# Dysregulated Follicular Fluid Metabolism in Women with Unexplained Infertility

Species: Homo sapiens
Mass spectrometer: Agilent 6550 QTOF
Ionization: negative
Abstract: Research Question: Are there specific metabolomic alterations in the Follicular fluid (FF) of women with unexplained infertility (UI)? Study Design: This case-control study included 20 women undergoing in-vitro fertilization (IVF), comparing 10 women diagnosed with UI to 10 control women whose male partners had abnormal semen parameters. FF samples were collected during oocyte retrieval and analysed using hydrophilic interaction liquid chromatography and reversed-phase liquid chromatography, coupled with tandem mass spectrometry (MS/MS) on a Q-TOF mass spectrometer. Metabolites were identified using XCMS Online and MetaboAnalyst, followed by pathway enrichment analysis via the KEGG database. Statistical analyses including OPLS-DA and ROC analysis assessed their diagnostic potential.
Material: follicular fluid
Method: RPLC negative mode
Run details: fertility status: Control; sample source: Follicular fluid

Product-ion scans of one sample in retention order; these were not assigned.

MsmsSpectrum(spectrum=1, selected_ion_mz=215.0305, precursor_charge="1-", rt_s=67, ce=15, peaks={104.9571: 70, 109.0406: 76, 112.9881: 55, 127.0230: 174, 127.0483: 265, 128.0361: 72, 129.1035: 119, 136.9220: 170, 145.0591: 125, 154.0978: 1000, 156.9023: 62, 172.0921: 71, 172.1095: 102, 173.0983: 86, 198.0850: 271})

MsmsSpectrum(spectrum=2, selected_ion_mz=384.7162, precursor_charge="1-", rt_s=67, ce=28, peaks={130.8872: 172, 138.9115: 232, 139.9038: 170, 140.9105: 189, 144.8693: 348, 144.8855: 158, 144.9526: 237, 146.9637: 413, 150.8828: 866, 152.8551: 389, 152.8865: 1000, 154.8746: 406, 154.8965: 833, 156.8761: 127, 157.0026: 273, 158.9915: 154, 159.8337: 185, 168.9397: 286, 182.9357: 222, 194.9971: 163, 196.8668: 441, 198.9241: 118, 208.8452: 253, 209.9225: 207, 212.8131: 242, 227.9825: 113, 270.7785: 155, 290.0364: 112})

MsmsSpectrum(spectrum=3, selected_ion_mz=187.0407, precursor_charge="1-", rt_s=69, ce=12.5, peaks={115.0189: 1000, 116.0210: 215, 129.0561: 200, 148.9583: 44, 187.0424: 450})

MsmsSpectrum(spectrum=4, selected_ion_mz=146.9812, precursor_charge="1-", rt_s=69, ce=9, peaks={104.9536: 1000, 146.9803: 231})

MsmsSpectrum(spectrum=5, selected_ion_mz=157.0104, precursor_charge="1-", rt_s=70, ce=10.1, peaks={112.9029: 322, 114.0013: 1000, 114.0140: 265, 129.0007: 272})

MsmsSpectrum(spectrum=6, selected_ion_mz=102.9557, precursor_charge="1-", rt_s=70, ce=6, peaks={102.9580: 1000})

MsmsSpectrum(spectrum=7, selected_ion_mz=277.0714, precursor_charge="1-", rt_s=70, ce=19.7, peaks={102.0551: 24, 102.9542: 224, 106.9776: 188, 113.0141: 330, 115.0221: 614, 116.9040: 110, 123.0324: 156, 127.0278: 96, 140.9891: 247, 144.0485: 94, 146.9634: 170, 148.0377: 285, 148.9761: 268, 154.0463: 141, 156.0356: 301, 156.1047: 165, 157.0073: 245, 157.0334: 1000, 160.9982: 413, 162.9437: 333, 165.0398: 119, 167.0215: 214, 178.1875: 61, 187.0234: 344, 187.0424: 957, 199.0929: 330, 237.0568: 296, 237.0884: 315})

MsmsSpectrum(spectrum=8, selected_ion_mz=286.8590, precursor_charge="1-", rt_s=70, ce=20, peaks={102.9541: 1000, 104.9465: 277, 108.9902: 195, 110.0209: 57, 118.0518: 254, 127.0426: 44, 131.0255: 168, 132.0413: 78, 139.0842: 131, 145.0486: 191, 145.0643: 37, 146.9799: 326, 152.8894: 22, 154.0627: 162, 154.0887: 119, 160.0760: 185, 161.0820: 22, 168.8959: 191, 170.9557: 81, 172.9740: 103, 174.9242: 33, 175.1103: 175, 198.0920: 25, 199.0095: 22, 199.9538: 206, 201.0737: 161, 212.9879: 69})

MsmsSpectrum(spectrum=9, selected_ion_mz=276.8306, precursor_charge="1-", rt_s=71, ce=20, peaks={101.0201: 502, 101.0719: 567, 102.9081: 515, 103.0283: 343, 110.0392: 366, 113.0215: 913, 115.0167: 723, 117.0231: 185, 148.9796: 353, 150.8793: 152, 155.0970: 209, 157.0293: 1000, 162.9390: 401, 165.0392: 361, 167.0219: 826, 170.0419: 120, 170.9968: 146, 185.0241: 142, 187.0080: 336, 187.0415: 803, 199.0798: 172, 214.9829: 643, 217.0232: 303, 217.0427: 884, 218.1030: 302, 237.0891: 417, 247.0657: 589, 267.3229: 172})

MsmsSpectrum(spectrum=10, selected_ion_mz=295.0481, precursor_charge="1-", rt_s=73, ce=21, peaks={237.0904: 1000, 238.0925: 87, 239.0886: 33})

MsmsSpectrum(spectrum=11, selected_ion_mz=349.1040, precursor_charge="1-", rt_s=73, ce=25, peaks={106.9602: 22, 107.9635: 26, 237.0894: 1000, 238.0923: 143, 239.0830: 31})

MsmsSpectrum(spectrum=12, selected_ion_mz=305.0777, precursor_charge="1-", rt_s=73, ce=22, peaks={104.0095: 24, 207.0728: 37, 237.0894: 1000, 238.0952: 252, 239.0373: 26, 239.0872: 34, 257.0567: 35})
